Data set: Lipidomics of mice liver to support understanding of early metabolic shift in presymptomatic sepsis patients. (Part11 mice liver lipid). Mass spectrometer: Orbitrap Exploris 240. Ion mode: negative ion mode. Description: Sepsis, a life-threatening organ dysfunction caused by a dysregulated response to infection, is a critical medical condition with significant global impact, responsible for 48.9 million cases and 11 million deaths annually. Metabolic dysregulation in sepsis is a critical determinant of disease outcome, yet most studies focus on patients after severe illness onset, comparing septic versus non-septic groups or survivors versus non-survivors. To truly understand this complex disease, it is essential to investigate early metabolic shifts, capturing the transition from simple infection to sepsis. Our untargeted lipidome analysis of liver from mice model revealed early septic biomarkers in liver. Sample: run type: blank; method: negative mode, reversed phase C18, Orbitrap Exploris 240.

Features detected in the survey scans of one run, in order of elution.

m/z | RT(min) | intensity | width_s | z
501.859 | 4.82 | 2.8e4 | 6 | -
758.766 | 4.83 | 4.0e4 | 7 | -
425.913 | 4.85 | 2.5e4 | 6 | -
543.224 | 4.85 | 2.5e4 | 4 | -
572.850 | 4.87 | 3.1e4 | 23 | -
702.809 | 4.88 | 2.7e4 | 7 | -
684.827 | 4.88 | 2.6e4 | 12 | -
544.839 | 4.89 | 3.0e4 | 24 | -
562.817 | 4.89 | 2.6e4 | 41 | -
526.848 | 4.90 | 2.5e4 | 33 | -
716.778 | 4.90 | 2.5e4 | 5 | -
560.885 | 4.91 | 4.3e4 | 55 | -
503.140 | 4.91 | 2.5e4 | 12 | -
848.747 | 4.93 | 2.6e4 | 5 | -
396.891 | 4.93 | 2.4e4 | 19 | -
324.942 | 4.94 | 2.7e4 | 10 | -
728.811 | 4.94 | 2.7e4 | 24 | -
222.811 | 4.95 | 3.3e4 | 10 | -
274.960 | 4.96 | 3.7e4 | 9 | -
436.817 | 4.96 | 3.0e4 | 19 | -
706.760 | 4.96 | 3.0e4 | 5 | -
381.858 | 4.96 | 2.7e4 | 20 | -
593.853 | 4.96 | 2.5e4 | 19 | -
362.934 | 4.97 | 5.2e4 | 15 | -
690.844 | 4.97 | 2.7e4 | 11 | -
300.003 | 4.97 | 2.6e4 | 21 | -
391.887 | 4.98 | 3.3e4 | 29 | -
427.859 | 4.98 | 3.0e4 | 9 | -
530.867 | 5.00 | 3.4e4 | 17 | -
462.818 | 5.00 | 2.5e4 | 12 | -
504.864 | 5.01 | 3.2e4 | 21 | -
836.778 | 5.01 | 2.9e4 | 49 | -
255.770 | 5.01 | 2.6e4 | 8 | -
273.827 | 5.03 | 3.0e4 | 5 | -
676.801 | 5.03 | 2.9e4 | 21 | -
780.760 | 5.04 | 3.2e4 | 34 | -
322.845 | 5.05 | 2.5e4 | 45 | -
248.849 | 5.06 | 2.7e4 | 29 | -
564.829 | 5.07 | 3.5e4 | 35 | -
313.968 | 5.09 | 3.5e4 | 35 | -
716.778 | 5.09 | 2.5e4 | 7 | -
348.928 | 5.10 | 3.0e4 | 3 | -
476.852 | 5.11 | 2.8e4 | 5 | -
702.809 | 5.14 | 3.4e4 | 62 | -
780.760 | 5.14 | 3.0e4 | 5 | -
718.785 | 5.14 | 2.5e4 | 23 | -
205.988 | 5.15 | 4.2e4 | 5 | -
465.247 | 5.15 | 4.0e4 | 30 | -
231.871 | 5.15 | 3.8e4 | 16 | -
250.980 | 5.15 | 2.9e4 | 21 | -
374.846 | 5.16 | 3.0e4 | 21 | -
317.892 | 5.17 | 2.7e4 | 4 | -
690.777 | 5.18 | 2.6e4 | 17 | -
324.942 | 5.18 | 2.5e4 | 7 | -
590.834 | 5.19 | 2.9e4 | 7 | -
427.858 | 5.19 | 2.6e4 | 8 | -
618.783 | 5.20 | 3.3e4 | 25 | -
420.841 | 5.20 | 3.0e4 | 6 | -
452.845 | 5.20 | 2.9e4 | 27 | -
616.224 | 5.20 | 2.5e4 | 3 | -
306.909 | 5.20 | 2.5e4 | 21 | -
271.921 | 5.22 | 3.0e4 | 39 | -
493.112 | 5.22 | 2.9e4 | 5 | -
525.866 | 5.24 | 3.5e4 | 27 | -
253.960 | 5.24 | 2.6e4 | 13 | -
336.931 | 5.25 | 3.3e4 | 33 | -
622.791 | 5.26 | 2.5e4 | 5 | -
564.830 | 5.27 | 3.1e4 | 7 | -
243.947 | 5.27 | 2.6e4 | 17 | -
225.799 | 5.29 | 4.9e4 | 7 | -
273.827 | 5.29 | 4.6e4 | 4 | -
227.894 | 5.29 | 4.2e4 | 3 | -
482.811 | 5.29 | 3.5e4 | 8 | -
619.786 | 5.29 | 3.4e4 | 19 | -
427.858 | 5.29 | 3.0e4 | 3 | -
312.857 | 5.29 | 2.8e4 | 56 | -
222.842 | 5.29 | 2.8e4 | 4 | -
241.946 | 5.29 | 2.4e4 | 6 | -
239.903 | 5.30 | 3.7e4 | 7 | -
625.802 | 5.30 | 2.6e4 | 13 | -
826.754 | 5.30 | 2.5e4 | 8 | -
729.177 | 5.30 | 2.5e4 | 8 | -
274.960 | 5.31 | 2.8e4 | 12 | -
297.003 | 5.31 | 2.6e4 | 6 | -
543.224 | 5.31 | 2.5e4 | 12 | -
441.891 | 5.31 | 2.5e4 | 4 | -
572.850 | 5.33 | 3.0e4 | 30 | -
318.852 | 5.33 | 2.9e4 | 25 | -
311.875 | 5.33 | 2.7e4 | 4 | -
501.859 | 5.33 | 2.6e4 | 4 | -
222.811 | 5.33 | 2.5e4 | 5 | -
504.804 | 5.34 | 2.9e4 | 10 | -
324.942 | 5.34 | 2.8e4 | 9 | -
708.759 | 5.34 | 2.8e4 | 9 | -
790.783 | 5.35 | 3.2e4 | 37 | -
260.932 | 5.36 | 3.4e4 | 15 | -
348.984 | 5.36 | 2.5e4 | 9 | -
786.772 | 5.36 | 2.5e4 | 13 | -
764.781 | 5.37 | 3.1e4 | 57 | -
687.775 | 5.37 | 2.5e4 | 7 | -
